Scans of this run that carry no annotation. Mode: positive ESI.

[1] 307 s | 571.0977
SHORT (up to 10%) | 226.026, 279.093
MEDIUM (10 to 30%) | 293.014, 302.078
TALL (over 30%) | 301.074

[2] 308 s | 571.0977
MEDIUM (10 to 30%) | 293.014, 302.077
TALL (over 30%) | 301.073

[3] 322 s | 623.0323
SHORT (up to 10%) | 287.945, 289.944, 331.953, 351.959, 353.956, 457.984, 478.986
MEDIUM (10 to 30%) | 393.971, 413.977, 415.972, 455.987, 475.993, 541.009
TALL (over 30%) | 477.988, 540.006, 558.017, 623.032

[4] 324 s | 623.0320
SHORT (up to 10%) | 287.947, 289.943, 291.939, 329.958, 351.959, 353.956, 373.964, 457.983, 559.019
MEDIUM (10 to 30%) | 331.954, 393.971, 413.978, 415.972, 455.987, 475.994, 541.008
TALL (over 30%) | 477.990, 540.006, 558.019, 623.032

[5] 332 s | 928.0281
SHORT (up to 10%) | 121.029, 186.080, 215.144, 274.086, 285.019, 286.178, 292.102, 309.996, 325.012, 348.041
MEDIUM (10 to 30%) | 308.004, 644.003
TALL (over 30%) | 307.001, 309.000

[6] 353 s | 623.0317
SHORT (up to 10%) | 269.935, 289.943, 311.949, 333.948, 353.954, 457.982, 478.990
MEDIUM (10 to 30%) | 331.955, 351.961, 393.971, 413.977, 415.972, 455.988, 475.995, 541.009
TALL (over 30%) | 477.988, 540.005, 558.015, 623.031

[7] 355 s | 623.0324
SHORT (up to 10%) | 289.943, 291.939, 333.950, 351.961, 353.956, 373.962, 391.978, 457.984, 478.990, 559.019
MEDIUM (10 to 30%) | 331.954, 393.969, 413.975, 415.972, 455.987, 475.992, 541.009
TALL (over 30%) | 477.989, 540.004, 558.016, 623.030

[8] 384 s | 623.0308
SHORT (up to 10%) | 287.948, 289.943, 290.927, 333.952, 349.966, 351.960, 353.957, 373.965, 395.968, 457.985, 478.987, 559.022
MEDIUM (10 to 30%) | 331.953, 393.972, 413.979, 415.973, 455.988, 475.993, 541.010
TALL (over 30%) | 477.990, 540.006, 558.018, 623.033

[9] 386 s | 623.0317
SHORT (up to 10%) | 269.936, 289.944, 351.961, 353.957, 457.986, 478.990
MEDIUM (10 to 30%) | 331.953, 393.970, 413.977, 415.973, 455.987, 475.994, 541.009
TALL (over 30%) | 477.990, 540.007, 558.018, 623.033

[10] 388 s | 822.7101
SHORT (up to 10%) | 127.091, 151.037, 166.048, 172.065, 205.088, 212.106, 216.099, 230.161, 233.160, 250.095, 256.088, 258.113, 318.966, 418.156, 435.982, 492.303, 495.183, 645.025, 660.321, 781.299, 791.423
MEDIUM (10 to 30%) | 167.035, 186.078, 204.086, 229.156, 232.084, 244.129, 362.111, 383.230, 627.344, 643.995, 728.397
TALL (over 30%) | 274.094, 292.101

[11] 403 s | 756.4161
SHORT (up to 10%) | 178.032, 215.138, 342.201
MEDIUM (10 to 30%) | 129.102, 147.110, 187.143, 199.180, 200.104, 229.065, 229.119, 246.091, 284.159, 286.139, 298.104, 311.138, 315.131, 357.122, 357.177, 408.156, 409.133, 426.160, 472.150, 473.139, 491.164, 523.323, 575.247, 585.228, 603.245
TALL (over 30%) | 176.037, 201.122, 219.080, 244.093, 247.075, 264.102, 375.134, 490.159

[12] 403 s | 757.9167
SHORT (up to 10%) | 155.084, 173.130, 246.090, 376.134
MEDIUM (10 to 30%) | 129.102, 147.113, 148.042, 159.093, 199.180, 200.101, 229.062, 244.093, 248.077, 284.162, 286.138, 315.130, 347.136, 357.124, 357.177, 426.160, 473.137, 483.291, 491.159, 575.244, 585.234, 603.241, 604.243
TALL (over 30%) | 176.038, 201.122, 219.079, 229.118, 247.075, 264.100, 375.132, 472.151, 490.159

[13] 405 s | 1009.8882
SHORT (up to 10%) | 159.094, 219.077, 246.084, 272.173, 275.100, 311.137, 315.133, 344.180, 366.142, 376.133, 426.163, 492.158, 557.239, 717.330
MEDIUM (10 to 30%) | 126.054, 176.038, 200.105, 204.086, 247.075, 264.102, 292.103, 472.153, 473.136, 491.158, 575.248, 583.326, 604.247, 716.328, 827.436, 1007.877, 1008.224
TALL (over 30%) | 245.115, 274.090, 375.132, 490.161, 603.238

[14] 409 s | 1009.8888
SHORT (up to 10%) | 167.038, 197.046, 200.103, 275.094, 315.131, 345.189, 347.136, 358.123, 385.193, 473.120, 492.158, 495.193, 558.242, 583.312, 584.330, 585.220, 1003.577
MEDIUM (10 to 30%) | 176.037, 204.087, 244.090, 247.078, 264.102, 292.103, 375.133, 472.150, 491.164, 575.246, 604.247, 716.323, 827.449, 1007.889, 1008.217
TALL (over 30%) | 245.112, 274.092, 490.158, 603.242

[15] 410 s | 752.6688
MEDIUM (10 to 30%) | 129.101, 159.090, 187.143, 199.179, 200.102, 228.171, 229.062, 230.113, 244.091, 246.094, 286.138, 298.102, 302.172, 311.136, 315.126, 342.206, 357.176, 376.137, 397.244, 426.161, 473.133, 491.162, 539.238, 585.232, 603.245
TALL (over 30%) | 176.037, 201.124, 219.079, 229.118, 247.074, 264.100, 284.160, 357.122, 375.131, 472.146, 490.157

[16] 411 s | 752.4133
MEDIUM (10 to 30%) | 129.102, 147.114, 173.127, 183.074, 187.143, 189.083, 200.102, 219.078, 227.177, 229.068, 229.118, 244.093, 248.079, 265.103, 275.206, 284.163, 286.141, 298.109, 302.172, 311.131, 315.127, 357.124, 357.175, 385.207, 426.167, 453.237, 473.129, 575.247
TALL (over 30%) | 176.037, 201.123, 247.074, 264.102, 375.132, 472.149, 490.159, 603.244

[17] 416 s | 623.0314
SHORT (up to 10%) | 287.948, 289.943, 290.925, 291.938, 329.956, 351.959, 353.956, 457.981, 478.986, 559.023
MEDIUM (10 to 30%) | 331.953, 393.970, 413.975, 415.974, 455.986, 475.992, 541.011
TALL (over 30%) | 477.989, 540.006, 558.017, 623.032

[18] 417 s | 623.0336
SHORT (up to 10%) | 289.944, 290.928, 333.947, 351.962, 373.964, 457.982, 478.986
MEDIUM (10 to 30%) | 331.955, 393.971, 413.975, 415.971, 455.986, 475.994, 541.009
TALL (over 30%) | 477.989, 540.006, 558.018, 623.031

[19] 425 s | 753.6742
MEDIUM (10 to 30%) | 129.102, 147.115, 159.093, 187.147, 189.088, 199.183, 203.087, 215.136, 219.081, 227.178, 264.101, 298.102, 312.159, 341.124, 342.206, 357.176, 359.138, 375.132, 457.146, 472.150, 587.249, 603.247
TALL (over 30%) | 176.038, 200.103, 201.124, 229.118, 231.081, 244.095, 247.074, 248.105, 284.161, 286.141, 315.130, 456.156, 474.167, 490.158

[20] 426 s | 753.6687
MEDIUM (10 to 30%) | 129.102, 147.113, 159.091, 176.039, 187.145, 199.179, 203.085, 213.070, 227.176, 228.174, 232.084, 247.075, 264.103, 284.162, 286.139, 298.104, 302.173, 341.128, 342.204, 357.175, 359.136, 385.207, 457.140, 475.172, 490.159, 588.253
TALL (over 30%) | 200.103, 201.124, 229.118, 231.080, 244.095, 248.107, 315.129, 456.155, 474.164, 587.249

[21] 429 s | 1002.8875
SHORT (up to 10%) | 102.079, 147.110, 159.096, 232.085, 316.124, 344.174, 376.257, 476.170, 541.235, 560.266, 569.230, 569.291, 570.207, 570.235, 787.366, 845.135, 965.578, 983.509, 997.220
MEDIUM (10 to 30%) | 231.081, 244.089, 248.108, 298.105, 315.132, 359.137, 456.151, 457.140, 475.166, 559.251, 589.257, 700.334, 701.350, 1002.879
TALL (over 30%) | 474.165, 587.251, 588.249

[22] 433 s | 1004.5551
SHORT (up to 10%) | 147.113, 200.100, 244.134, 275.213, 344.182, 360.199, 375.128, 429.127, 446.178, 456.126, 459.156, 477.152, 560.267, 570.218, 589.237, 701.332, 765.478
MEDIUM (10 to 30%) | 248.101, 249.112, 315.130, 357.175, 359.136, 456.163, 457.140, 490.167, 559.255, 588.244, 787.362, 1002.558
TALL (over 30%) | 231.081, 244.090, 474.162, 475.162, 587.245, 700.329, 1002.871

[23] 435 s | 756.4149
MEDIUM (10 to 30%) | 101.073, 173.130, 187.142, 189.086, 202.130, 230.123, 264.101, 275.212, 298.104, 315.131, 341.131, 342.203, 357.124, 357.175, 359.133, 375.137, 376.252, 425.245, 457.139, 475.169, 587.242
TALL (over 30%) | 129.102, 176.040, 199.181, 200.101, 201.124, 229.119, 231.081, 244.093, 247.078, 248.107, 284.160, 286.141, 456.158, 474.165, 490.160

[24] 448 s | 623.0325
SHORT (up to 10%) | 269.937, 289.943, 290.928, 322.105, 329.959, 351.959, 353.955, 457.987, 478.989, 559.019
MEDIUM (10 to 30%) | 331.954, 393.971, 413.977, 415.973, 455.986, 475.993, 541.008
TALL (over 30%) | 477.990, 540.005, 558.017, 623.032

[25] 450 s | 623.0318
SHORT (up to 10%) | 125.992, 269.937, 287.949, 289.942, 290.927, 333.950, 351.962, 353.954, 373.961, 395.965, 457.983, 478.978
MEDIUM (10 to 30%) | 331.954, 393.970, 413.978, 415.972, 455.986, 475.992, 541.007
TALL (over 30%) | 477.990, 540.007, 558.017, 623.031

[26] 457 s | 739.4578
SHORT (up to 10%) | 121.026, 144.102, 185.167, 228.136, 231.126, 242.193, 250.158, 268.170, 296.170, 314.155, 328.207, 333.175, 339.001, 340.164, 348.187, 365.219, 373.238, 478.309, 484.319, 539.002, 556.097, 622.044, 706.419
MEDIUM (10 to 30%) | 129.104, 157.135, 176.037, 197.163, 218.150, 219.079, 229.066, 229.160, 362.162, 459.226
TALL (over 30%) | 247.075, 332.164, 360.160

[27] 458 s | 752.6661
SHORT (up to 10%) | 357.203, 413.256
MEDIUM (10 to 30%) | 101.072, 104.051, 129.101, 147.113, 187.143, 188.155, 199.181, 202.125, 213.068, 227.177, 229.117, 230.154, 232.085, 243.143, 248.107, 286.137, 298.103, 302.171, 315.132, 341.131, 359.140, 376.255, 385.212, 453.229, 456.153, 457.140, 475.167, 587.259
TALL (over 30%) | 200.103, 201.121, 231.080, 244.094, 284.158, 474.166

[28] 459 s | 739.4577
SHORT (up to 10%) | 120.076, 157.132, 200.134, 213.163, 219.079, 230.117, 233.170, 242.186, 296.166, 314.153, 333.169, 334.161, 365.217, 385.242, 456.311, 478.307, 484.320, 485.308, 593.333, 612.405, 622.030, 626.420, 644.023, 707.408
MEDIUM (10 to 30%) | 129.101, 218.150, 248.075, 254.146, 258.146, 272.161, 362.154, 459.225
TALL (over 30%) | 176.037, 247.075, 332.165, 360.158

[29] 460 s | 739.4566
SHORT (up to 10%) | 148.042, 178.034, 185.163, 200.141, 227.179, 249.073, 268.171, 272.163, 314.152, 343.235, 355.263, 366.221, 371.236, 385.242, 459.230, 460.227, 478.302, 626.411, 725.492, 739.462
MEDIUM (10 to 30%) | 129.102, 218.151, 219.079, 242.187, 248.077, 254.148, 258.143, 296.161, 333.167, 361.166, 365.219, 706.416
TALL (over 30%) | 176.038, 247.074, 332.165, 360.157

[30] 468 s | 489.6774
SHORT (up to 10%) | 147.115, 177.125, 206.070, 214.035, 270.086, 280.065, 287.118, 316.080, 328.761, 329.096, 339.413, 341.123, 344.121, 446.340
MEDIUM (10 to 30%) | 269.098, 319.095, 328.100, 333.259, 334.088, 336.116, 337.121, 343.126, 388.105, 489.675
TALL (over 30%) | 268.101, 286.104, 333.111, 342.118

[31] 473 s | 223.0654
TALL (over 30%) | 165.029, 167.969, 169.035, 191.002, 196.980, 209.009

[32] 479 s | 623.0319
SHORT (up to 10%) | 269.937, 287.947, 289.944, 290.930, 333.949, 351.961, 353.958, 395.969, 457.982, 478.993, 559.023
MEDIUM (10 to 30%) | 331.954, 393.972, 413.978, 415.973, 455.989, 475.994, 541.010
TALL (over 30%) | 477.991, 540.007, 558.018, 623.032

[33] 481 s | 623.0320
SHORT (up to 10%) | 269.935, 287.946, 289.943, 291.939, 329.960, 331.953, 333.952, 351.961, 373.967, 457.984, 478.986
MEDIUM (10 to 30%) | 393.971, 413.978, 415.973, 455.987, 475.996, 541.011, 558.017
TALL (over 30%) | 477.992, 540.008, 623.034

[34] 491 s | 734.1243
SHORT (up to 10%) | 147.110, 187.147, 213.071, 229.119, 232.080, 233.170, 240.134, 244.132, 247.076, 317.175, 342.226, 343.231, 355.267, 365.221, 386.240, 444.233, 468.331, 541.354, 583.291, 593.335, 706.406, 725.479
MEDIUM (10 to 30%) | 129.105, 213.162, 218.151, 231.080, 242.186, 254.151, 272.164, 316.169, 345.170, 371.229, 443.224, 478.302, 626.416
TALL (over 30%) | 344.165

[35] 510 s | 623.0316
SHORT (up to 10%) | 245.936, 269.937, 287.948, 289.943, 291.940, 351.962, 353.956, 373.962, 395.969, 457.985
MEDIUM (10 to 30%) | 331.954, 393.970, 413.976, 415.973, 455.988, 475.994, 541.009
TALL (over 30%) | 477.989, 540.005, 558.017, 623.032

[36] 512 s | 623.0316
SHORT (up to 10%) | 287.946, 289.943, 329.957, 333.947, 351.959, 353.959, 457.981, 478.989
MEDIUM (10 to 30%) | 331.953, 393.969, 413.978, 415.971, 455.986, 475.992, 541.010
TALL (over 30%) | 477.987, 540.005, 558.015, 623.030

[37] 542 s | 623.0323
SHORT (up to 10%) | 125.993, 289.941, 290.929, 291.940, 329.958, 333.949, 351.960, 353.959, 373.964, 457.983, 478.989
MEDIUM (10 to 30%) | 331.952, 393.970, 413.975, 415.972, 455.987, 475.993, 541.007
TALL (over 30%) | 477.990, 540.005, 558.016, 623.031

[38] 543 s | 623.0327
SHORT (up to 10%) | 269.939, 287.948, 289.944, 290.928, 329.960, 353.955, 457.984, 541.008, 559.022
MEDIUM (10 to 30%) | 331.955, 351.960, 393.970, 413.977, 415.973, 455.985, 475.993
TALL (over 30%) | 477.989, 540.005, 558.016, 623.032

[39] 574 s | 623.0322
SHORT (up to 10%) | 125.991, 269.937, 287.947, 289.942, 290.927, 291.936, 329.959, 333.946, 349.962, 351.959, 353.952, 373.964, 395.964, 457.981, 478.983, 559.018
MEDIUM (10 to 30%) | 331.953, 393.970, 413.976, 415.972, 455.989, 475.991, 541.004
TALL (over 30%) | 477.987, 540.004, 558.014, 623.028

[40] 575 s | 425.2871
SHORT (up to 10%) | 123.121, 160.041, 165.169, 167.106, 171.009, 177.084, 189.014, 231.210, 249.113, 295.095, 319.294, 324.322, 325.185
TALL (over 30%) | 425.287

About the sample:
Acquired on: maXis
Preparation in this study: XAD16 resin extracted with methanol, freeze-dried and resuspended; UPLC (Kinetex C18 50x2.1 mm) with maXis Q-TOF, ESI positive, MS/MS.
This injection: run type: standard; material: sulfonamide standard mix; method: C18 reversed phase, maXis Q-TOF, ESI positive
Data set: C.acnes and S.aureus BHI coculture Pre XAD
